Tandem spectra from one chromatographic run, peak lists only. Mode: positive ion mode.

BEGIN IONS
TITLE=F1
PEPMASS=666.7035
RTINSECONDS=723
666.7059 100
663.4670 40
663.5933 35
664.5999 29
663.5596 28
226.9530 20
664.4665 17
158.9644 10
311.2945 8
663.6998 6
309.2798 4
663.2094 4
664.1861 4
642.4457 4
END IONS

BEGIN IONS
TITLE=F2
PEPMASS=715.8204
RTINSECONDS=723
714.2374 100
713.9835 82
715.8223 79
713.6756 20
713.8705 20
713.4736 20
714.0727 18
700.2198 17
226.9514 17
699.9769 15
699.4725 13
699.7261 12
705.0683 12
700.4767 11
END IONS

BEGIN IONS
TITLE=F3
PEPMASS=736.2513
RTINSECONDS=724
736.2485 100
706.4902 71
706.1526 59
706.8257 39
226.9528 22
715.8235 17
715.4844 16
707.1547 15
716.1508 10
722.4848 9
158.9651 9
722.6787 7
707.4946 7
699.9821 6
END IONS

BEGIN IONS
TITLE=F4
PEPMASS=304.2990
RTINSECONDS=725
304.2994 100
80.0496 4
END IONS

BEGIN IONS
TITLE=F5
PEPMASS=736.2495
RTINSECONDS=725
736.2466 100
706.1557 70
706.4902 67
706.8248 58
226.9525 22
707.1539 19
715.4823 14
715.8165 13
699.9689 8
703.4751 8
707.4894 8
716.1508 8
733.7392 7
158.9627 7
END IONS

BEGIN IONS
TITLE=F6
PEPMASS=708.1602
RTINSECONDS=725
706.4875 100
706.1526 82
END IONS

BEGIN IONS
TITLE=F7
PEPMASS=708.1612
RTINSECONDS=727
706.4869 100
706.1522 81
END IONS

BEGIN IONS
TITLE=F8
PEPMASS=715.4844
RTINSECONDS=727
713.9801 100
715.4857 74
713.8764 37
226.9525 27
713.6727 26
699.7203 24
713.4650 22
699.9742 17
700.2157 16
158.9654 15
705.0605 13
195.0018 12
702.9763 12
677.9571 11
END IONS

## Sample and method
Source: Homo sapiens
Instrument: impact
Study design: Untargeted LC-MS/MS metabolomics of human urine and stool samples from people with type 1 diabetes and non-diabetic controls, with normal or overweight status. The design supports comparing disease groups and body-weight groups.
Preparation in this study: C18 reversed-phase UHPLC on a Bruker Maxis Impact, positive polarity LC-MS/MS. Solvent blanks, standard mixes and swab blanks run alongside samples.
Method: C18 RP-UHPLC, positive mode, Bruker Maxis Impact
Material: Stool
Dataset: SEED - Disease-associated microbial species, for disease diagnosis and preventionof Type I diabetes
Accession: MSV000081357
